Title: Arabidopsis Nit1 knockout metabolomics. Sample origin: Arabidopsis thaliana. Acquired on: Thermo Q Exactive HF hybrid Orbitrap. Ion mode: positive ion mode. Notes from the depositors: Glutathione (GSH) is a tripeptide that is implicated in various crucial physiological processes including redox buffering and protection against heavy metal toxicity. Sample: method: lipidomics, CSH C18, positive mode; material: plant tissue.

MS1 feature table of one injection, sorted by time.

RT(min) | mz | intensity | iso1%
4.49 | 630.5098 | 1.1e6 | 38
4.49 | 599.5046 | 6.8e5 | -
4.49 | 975.6034 | 5.2e5 | 81
4.50 | 698.5009 | 2.0e6 | 53
4.51 | 424.7941 | 2.4e6 | 58
4.51 | 906.6170 | 1.5e6 | 55
4.51 | 591.4986 | 1.4e6 | -
4.51 | 543.4928 | 1.1e6 | 44
4.51 | 816.6506 | 1.1e6 | 54
4.51 | 881.5231 | 9.0e5 | 63
4.51 | 406.7940 | 8.2e5 | 73
4.51 | 686.1836 | 7.2e5 | 52
4.51 | 191.1325 | 6.6e5 | -
4.51 | 350.2548 | 6.3e5 | -
4.51 | 143.8732 | 6.0e5 | -
4.51 | 626.5372 | 5.4e5 | 41
4.52 | 397.3470 | 3.7e6 | 34
4.52 | 786.5046 | 2.8e6 | 60
4.52 | 812.5808 | 2.2e6 | 52
4.52 | 409.3832 | 1.5e6 | 37
4.52 | 806.5780 | 1.3e6 | 58
4.52 | 970.6484 | 1.2e6 | 79
4.52 | 612.5354 | 9.8e5 | 51
4.52 | 426.4101 | 6.3e5 | -
4.52 | 761.5468 | 5.9e5 | -
4.53 | 784.5557 | 3.5e6 | 54
4.53 | 444.4203 | 2.6e6 | 28
4.53 | 199.1888 | 2.0e6 | -
4.53 | 700.4924 | 1.6e6 | 41
4.53 | 131.1625 | 1.3e6 | -
4.53 | 627.4404 | 9.5e5 | 41
4.53 | 734.5803 | 8.4e5 | 53
4.53 | 561.5043 | 6.2e5 | -
4.53 | 909.4999 | 5.9e5 | -
4.53 | 878.5769 | 4.7e6 | 46
4.53 | 861.5505 | 2.0e6 | 62
4.53 | 429.3731 | 1.8e6 | 33
4.53 | 403.7706 | 1.2e6 | 46
4.53 | 445.3680 | 1.2e6 | 33
4.53 | 616.4934 | 6.8e5 | -
4.53 | 800.6547 | 5.2e5 | 29
4.54 | 163.1331 | 1.6e6 | -
4.54 | 806.5333 | 1.1e6 | 53
4.54 | 774.5635 | 7.4e5 | -
4.54 | 938.5928 | 6.9e5 | -
4.54 | 228.1052 | 5.9e5 | -
4.55 | 563.4676 | 3.3e6 | 41
4.55 | 337.2739 | 2.9e6 | 21
4.55 | 309.2426 | 1.9e6 | -
4.55 | 718.5396 | 9.5e5 | -
4.56 | 571.4720 | 2.9e6 | 48
4.56 | 192.1371 | 1.5e6 | -
4.56 | 750.8656 | 1.1e6 | -
4.56 | 751.5354 | 6.8e5 | -
4.56 | 192.3881 | 6.7e5 | -
4.56 | 307.2275 | 6.5e5 | -
4.56 | 762.3082 | 1.1e6 | -
4.56 | 124.9999 | 1.1e6 | -
4.56 | 192.1424 | 1.0e6 | -
4.57 | 189.6365 | 2.6e6 | -
4.57 | 756.9392 | 2.2e6 | 59
4.57 | 756.1930 | 1.6e6 | -
4.58 | 189.6420 | 1.9e6 | -
4.58 | 311.2587 | 1.4e6 | -
4.59 | 573.4879 | 4.3e6 | -
4.59 | 233.1535 | 2.6e6 | -
4.59 | 233.1606 | 1.3e6 | -
4.61 | 195.8955 | 4.2e6 | -
4.61 | 233.4046 | 1.2e6 | -
4.61 | 782.1865 | 9.5e5 | -
4.62 | 786.5302 | 2.6e6 | 71
4.62 | 574.4918 | 1.2e6 | -
4.62 | 261.2216 | 5.6e5 | -
4.63 | 804.5530 | 3.5e6 | 49
4.63 | 937.5863 | 3.7e6 | 56
4.63 | 589.5192 | 7.5e5 | -
4.64 | 826.5957 | 3.3e6 | 61
4.64 | 963.6041 | 1.8e6 | 63
4.64 | 750.5649 | 1.7e6 | -
4.64 | 689.4960 | 1.0e6 | -
4.65 | 570.5101 | 2.8e6 | 42
4.65 | 413.8016 | 2.8e6 | 57
4.65 | 806.5320 | 2.5e6 | 47
4.65 | 304.2095 | 1.0e6 | -
4.65 | 403.7705 | 9.8e5 | -
4.65 | 339.2900 | 8.7e5 | -
4.65 | 543.4927 | 6.4e5 | -
4.66 | 198.6469 | 4.1e6 | 13
4.66 | 198.8917 | 3.3e6 | -
4.66 | 777.5527 | 2.7e6 | 52
4.66 | 198.8976 | 2.2e6 | -
4.66 | 824.6165 | 1.5e6 | -
4.66 | 137.3694 | 1.4e6 | -
4.66 | 137.3727 | 9.5e5 | -
4.66 | 311.2587 | 9.2e5 | -
4.66 | 153.8719 | 9.2e5 | -
4.67 | 215.0880 | 7.4e5 | -
4.67 | 184.6338 | 6.9e5 | -
4.67 | 632.5251 | 5.6e5 | -
4.68 | 184.6289 | 9.9e5 | -
4.68 | 815.5077 | 9.7e5 | -
4.69 | 743.4851 | 1.9e6 | 47
4.69 | 677.6035 | 9.1e5 | -
4.69 | 465.2614 | 5.6e5 | -
4.69 | 821.5891 | 2.9e6 | -
4.69 | 695.6132 | 1.1e6 | 70
4.69 | 919.5587 | 1.1e6 | 57
4.69 | 179.1386 | 8.9e5 | -
4.69 | 186.1353 | 7.9e5 | -
4.69 | 179.1435 | 6.9e5 | -
4.69 | 933.5790 | 6.2e5 | -
4.69 | 601.5198 | 5.9e5 | -
4.69 | 186.1404 | 5.4e5 | -
4.70 | 790.5599 | 5.5e5 | -
4.70 | 726.5314 | 6.9e5 | -
4.70 | 678.6065 | 5.3e5 | -
4.71 | 736.4909 | 2.2e6 | -
4.71 | 681.4726 | 1.4e6 | 53
4.72 | 769.5010 | 1.3e6 | -
4.72 | 214.0779 | 9.8e5 | -
4.72 | 920.6313 | 5.9e5 | -
4.73 | 178.6287 | 5.0e6 | -
4.73 | 178.8743 | 3.4e6 | -
4.73 | 768.5560 | 3.1e6 | -
4.73 | 178.8794 | 2.1e6 | -
4.73 | 864.6192 | 1.6e6 | 61
4.73 | 191.1327 | 1.1e6 | -
4.73 | 737.4927 | 1.0e6 | -
4.73 | 202.1429 | 9.7e5 | -
4.73 | 143.8733 | 8.6e5 | -
4.73 | 801.6111 | 8.5e5 | -
4.73 | 191.1378 | 6.9e5 | -
4.73 | 944.6473 | 6.3e5 | -
4.73 | 143.8765 | 5.4e5 | -
4.73 | 202.1485 | 5.4e5 | -
4.75 | 984.6635 | 5.0e6 | 58
4.75 | 185.1274 | 3.7e6 | 12
4.75 | 185.1328 | 2.4e6 | -
4.75 | 754.5389 | 2.0e6 | 52
4.75 | 478.4627 | 1.8e6 | 46
4.75 | 599.5034 | 1.8e6 | -
4.75 | 185.3782 | 1.7e6 | -
4.75 | 706.5389 | 1.2e6 | 55
4.75 | 185.3835 | 1.0e6 | -
4.75 | 304.2075 | 6.5e5 | -
4.76 | 569.4362 | 2.4e6 | 41
4.76 | 907.5597 | 8.3e5 | 61
4.77 | 837.5495 | 8.7e5 | -
4.77 | 577.5199 | 2.6e6 | 44
4.77 | 854.5758 | 1.5e6 | 51
4.77 | 989.6176 | 1.4e6 | 73
4.77 | 641.5148 | 1.3e6 | 51
4.78 | 199.1888 | 1.8e6 | -
4.78 | 366.2644 | 1.1e6 | -
4.79 | 236.1680 | 1.7e6 | -
4.79 | 214.1022 | 1.3e6 | -
4.79 | 232.1199 | 1.2e6 | -
4.79 | 762.5046 | 3.4e6 | 44
4.79 | 214.0803 | 1.2e6 | -
4.79 | 159.0306 | 8.1e5 | -
4.79 | 838.5569 | 7.8e5 | 58
4.79 | 219.0479 | 7.7e5 | -
4.80 | 903.5645 | 1.8e6 | 54
4.80 | 760.5948 | 1.7e6 | 54
4.80 | 923.5165 | 1.6e6 | 67
4.80 | 909.5392 | 1.5e6 | 84
4.80 | 799.5338 | 1.2e6 | 60
4.80 | 887.5712 | 6.1e5 | 52
4.80 | 712.4928 | 6.0e5 | 36
4.81 | 324.2174 | 3.5e6 | 18
4.81 | 395.3678 | 9.7e5 | -
4.81 | 892.6080 | 7.0e5 | 69
4.81 | 937.5877 | 6.6e5 | 62
4.81 | 797.5197 | 5.8e5 | 51
4.81 | 188.0551 | 5.4e5 | -
4.82 | 773.5184 | 2.2e6 | 49
4.82 | 691.5117 | 1.5e6 | 24
4.82 | 603.5009 | 7.3e5 | -
4.82 | 880.5925 | 5.7e5 | -
4.82 | 603.5354 | 9.7e5 | -
4.82 | 436.3427 | 8.7e5 | 37
4.83 | 905.5078 | 4.5e6 | 72
4.83 | 864.5885 | 3.4e6 | 48
4.83 | 722.5558 | 3.3e6 | 44
4.83 | 301.1412 | 1.4e6 | 20
4.83 | 919.5593 | 9.4e5 | -
4.83 | 724.4901 | 8.3e5 | 36
4.83 | 883.5387 | 7.7e5 | 64
4.83 | 918.6242 | 6.2e5 | 61
4.83 | 761.5177 | 6.0e5 | -
4.83 | 478.3899 | 5.9e5 | -
4.83 | 695.4638 | 5.4e5 | 37
4.83 | 494.5666 | 5.2e5 | 33
4.83 | 413.2670 | 5.0e5 | 32
4.84 | 411.3628 | 3.5e6 | 32
4.84 | 749.5185 | 1.2e6 | 54
4.84 | 300.1450 | 9.4e5 | -
4.84 | 242.1210 | 5.2e5 | -
4.85 | 214.0779 | 1.3e6 | -
4.85 | 745.5621 | 9.4e5 | 26
4.85 | 187.0619 | 8.5e5 | -
4.85 | 723.5190 | 4.5e6 | 43
4.85 | 745.5007 | 4.1e6 | 41
4.85 | 429.3733 | 1.0e6 | 42
4.85 | 214.1003 | 9.6e5 | -
4.85 | 233.1125 | 5.8e5 | -
4.86 | 792.5548 | 1.9e6 | 50
4.86 | 908.6322 | 1.5e6 | 46
4.86 | 192.6392 | 6.3e5 | -
4.86 | 767.4832 | 5.1e5 | 45
4.87 | 913.5882 | 1.5e6 | 57
4.87 | 766.5381 | 3.1e6 | 46
4.87 | 425.8020 | 2.2e6 | 66
4.87 | 695.6139 | 9.5e5 | 64
4.88 | 613.2667 | 3.5e6 | 40
4.88 | 891.5644 | 3.0e6 | 66
4.88 | 604.4952 | 1.5e6 | 42
4.88 | 368.2351 | 1.1e6 | -
4.88 | 156.1134 | 8.2e5 | -
4.88 | 416.3651 | 8.2e5 | 31
4.88 | 424.2978 | 7.2e5 | 40
4.89 | 946.6478 | 5.2e6 | 59
4.89 | 554.5152 | 4.7e6 | 35
4.89 | 183.1354 | 5.4e5 | -
4.89 | 209.0811 | 5.3e5 | -
4.90 | 885.5489 | 1.1e6 | 44
4.90 | 880.5926 | 4.4e6 | 50
4.90 | 828.6879 | 5.8e5 | 80
4.91 | 863.5658 | 2.0e6 | 48
4.91 | 786.5736 | 1.8e6 | 45
4.91 | 765.6193 | 1.7e6 | 65
4.91 | 816.6514 | 1.4e6 | 70
4.91 | 800.6563 | 8.3e5 | 72
4.92 | 794.5920 | 2.5e6 | 46
4.92 | 392.2882 | 1.8e6 | -
4.92 | 784.5491 | 1.2e6 | 57
4.92 | 200.0740 | 7.0e5 | -
4.92 | 977.6183 | 5.5e5 | 69
4.92 | 808.5943 | 3.7e6 | 55
4.92 | 747.6089 | 3.6e6 | 55
4.92 | 808.5496 | 2.6e6 | 51
4.92 | 903.5645 | 1.4e6 | 74
4.92 | 728.5245 | 1.2e6 | -
4.92 | 813.5506 | 1.1e6 | 41
4.92 | 775.5341 | 8.2e5 | 47
4.92 | 972.6635 | 7.8e5 | 62
4.92 | 836.6336 | 6.1e5 | 60
4.92 | 629.5157 | 5.4e5 | -
4.92 | 793.4980 | 5.3e5 | 40
4.93 | 404.7785 | 2.6e6 | 53
4.93 | 572.5257 | 9.4e5 | -
4.94 | 466.5356 | 1.6e6 | 44
4.95 | 563.5039 | 1.5e6 | 35
4.95 | 752.5462 | 1.4e6 | 43
4.96 | 752.8447 | 1.4e6 | -
4.96 | 752.8830 | 7.4e5 | -
4.97 | 759.5085 | 3.6e6 | -
4.97 | 769.5642 | 1.4e6 | -
4.97 | 752.8697 | 6.6e5 | -
4.97 | 311.2585 | 2.2e6 | -
4.97 | 741.3872 | 1.6e6 | -
4.97 | 125.0000 | 1.6e6 | -
4.97 | 190.3915 | 5.0e5 | -
4.98 | 758.1761 | 1.2e6 | 35
4.99 | 758.9463 | 1.9e6 | 27
4.99 | 575.5047 | 5.1e6 | 42
4.99 | 184.0736 | 3.7e6 | -
4.99 | 593.5156 | 2.2e6 | 56
4.99 | 233.6576 | 1.3e6 | -
4.99 | 233.6646 | 5.8e5 | -
4.99 | 233.9089 | 5.1e5 | -
5.00 | 613.4828 | 1.1e6 | -
5.01 | 309.2429 | 1.5e6 | -
5.01 | 263.2373 | 8.5e5 | -
5.02 | 339.2900 | 2.5e6 | 15
5.02 | 765.6187 | 1.8e6 | 48
5.02 | 888.4987 | 9.3e5 | -
5.02 | 196.3937 | 4.9e6 | -
5.02 | 192.6412 | 3.3e6 | -
5.02 | 536.1661 | 3.3e6 | 51
5.02 | 923.5187 | 3.2e6 | 73
5.02 | 196.3995 | 3.0e6 | -
5.02 | 800.6550 | 2.7e6 | 48
5.02 | 747.6086 | 2.5e6 | 62
5.02 | 940.5166 | 1.9e6 | -
5.02 | 939.5159 | 1.8e6 | -
5.02 | 192.8920 | 1.6e6 | -
5.02 | 937.5709 | 1.6e6 | -
5.02 | 753.5518 | 1.6e6 | -
5.02 | 608.5256 | 1.5e6 | -
5.02 | 131.1626 | 1.4e6 | -
5.02 | 900.6332 | 1.3e6 | -
5.02 | 192.8975 | 9.9e5 | -
5.02 | 783.5736 | 7.3e5 | -
5.02 | 196.6499 | 6.8e5 | -
5.03 | 404.7785 | 1.3e6 | 71
5.04 | 192.6468 | 1.9e6 | -
5.04 | 791.5070 | 1.3e6 | -
5.04 | 261.2216 | 7.9e5 | -
5.04 | 960.6629 | 4.4e6 | 54
5.04 | 383.3677 | 1.1e6 | -
5.05 | 415.3848 | 1.8e6 | -
5.06 | 754.5381 | 1.6e6 | 54
5.06 | 214.0999 | 9.0e5 | -
5.06 | 840.6136 | 7.3e5 | 52
5.06 | 720.5546 | 7.2e5 | -
5.06 | 599.5043 | 1.8e6 | 47
5.06 | 199.1449 | 1.1e6 | -
5.06 | 156.1133 | 9.5e5 | -
5.06 | 199.1508 | 6.6e5 | -
5.06 | 779.5676 | 5.3e5 | -
5.07 | 444.4204 | 2.7e6 | 35
5.07 | 909.5393 | 2.0e6 | 76
5.07 | 603.5353 | 1.2e6 | 43
5.07 | 792.5760 | 1.1e6 | 45
5.07 | 366.2644 | 1.0e6 | -
5.07 | 615.2460 | 9.7e5 | 50
5.07 | 427.3940 | 8.0e5 | -
5.07 | 420.8098 | 5.3e5 | -
5.08 | 760.2019 | 1.4e6 | 67
5.08 | 247.1669 | 5.3e5 | -
5.08 | 925.5332 | 4.5e6 | 73
5.08 | 824.6263 | 3.2e6 | 46
5.08 | 339.2899 | 1.4e6 | -
5.08 | 903.5644 | 1.2e6 | 59
5.08 | 823.6060 | 9.5e5 | -
5.08 | 905.5063 | 9.2e5 | 54
5.08 | 907.5190 | 6.9e5 | 86
5.08 | 657.2927 | 5.3e5 | -
5.08 | 712.4922 | 5.1e5 | -
5.08 | 199.3958 | 5.1e5 | -
5.09 | 324.2173 | 3.0e6 | 19
5.09 | 236.1679 | 1.5e6 | -
5.09 | 817.5238 | 1.0e6 | 61
5.09 | 301.1411 | 1.0e6 | -
5.09 | 965.6182 | 8.5e5 | 68
5.09 | 436.3427 | 7.9e5 | 32
5.09 | 395.3679 | 6.6e5 | -
5.09 | 350.2547 | 6.4e5 | -
5.09 | 478.3897 | 5.0e5 | -
5.10 | 554.4634 | 7.1e5 | -
5.11 | 214.0803 | 9.7e5 | -
5.11 | 214.0744 | 5.3e5 | -
5.11 | 738.5052 | 4.3e6 | 46
5.11 | 744.5549 | 4.3e6 | 51
5.11 | 429.3732 | 8.9e5 | -
5.11 | 872.6384 | 5.1e5 | 58
5.12 | 586.4390 | 6.8e5 | 44
5.13 | 756.5558 | 1.5e6 | -
5.13 | 924.2706 | 1.3e6 | 89
5.13 | 413.8019 | 1.3e6 | -
5.13 | 701.2374 | 6.1e5 | 47
5.13 | 716.8671 | 5.5e5 | -
5.13 | 688.4927 | 5.3e5 | -
5.13 | 179.3782 | 3.5e6 | -
5.13 | 179.3833 | 2.3e6 | -
5.13 | 717.4519 | 2.3e6 | -
5.13 | 826.5971 | 1.7e6 | 47
5.13 | 803.6302 | 1.2e6 | -
5.13 | 700.2355 | 8.4e5 | -
5.13 | 179.6338 | 5.1e5 | -
5.14 | 554.5154 | 2.7e6 | 32
5.14 | 922.6444 | 6.9e5 | -
5.15 | 414.3035 | 5.5e5 | -
5.15 | 196.1488 | 4.9e6 | -
5.15 | 196.3937 | 3.6e6 | -
5.15 | 196.3995 | 2.3e6 | -
5.16 | 184.0736 | 9.6e5 | -
5.16 | 196.6445 | 8.8e5 | -
5.16 | 304.2141 | 8.7e5 | -
5.18 | 547.3999 | 8.0e5 | -
5.18 | 784.1906 | 5.2e5 | -
5.18 | 806.5681 | 4.6e6 | 52
5.19 | 840.5876 | 3.9e6 | 46
5.19 | 868.6447 | 8.3e5 | 56
5.19 | 160.0230 | 5.2e5 | -
5.19 | 171.1494 | 5.1e5 | -
5.20 | 814.5606 | 4.6e6 | 51
5.20 | 822.6103 | 4.4e6 | 56
5.20 | 619.5305 | 3.6e6 | 45
5.20 | 556.5309 | 3.2e6 | 51
5.20 | 764.5236 | 1.5e6 | 37
5.20 | 341.3057 | 1.1e6 | -
5.20 | 335.2586 | 1.0e6 | -
5.20 | 894.6224 | 9.3e5 | 58
5.20 | 601.5190 | 8.4e5 | 43
5.20 | 643.5313 | 6.0e5 | -
5.20 | 185.6314 | 5.8e5 | -
5.20 | 165.0913 | 7.7e5 | -
5.21 | 827.5647 | 1.2e6 | 49
5.21 | 580.4947 | 7.4e5 | 37
5.21 | 801.5496 | 6.4e5 | -
5.21 | 478.3903 | 5.7e5 | -
5.22 | 892.6514 | 1.0e6 | 43
5.22 | 650.5888 | 7.3e5 | 44
5.22 | 517.4860 | 5.8e5 | -
5.22 | 986.6798 | 6.7e5 | 80
5.24 | 907.6081 | 1.7e6 | -
5.25 | 836.6374 | 1.1e6 | 59
5.25 | 579.5270 | 1.2e6 | -
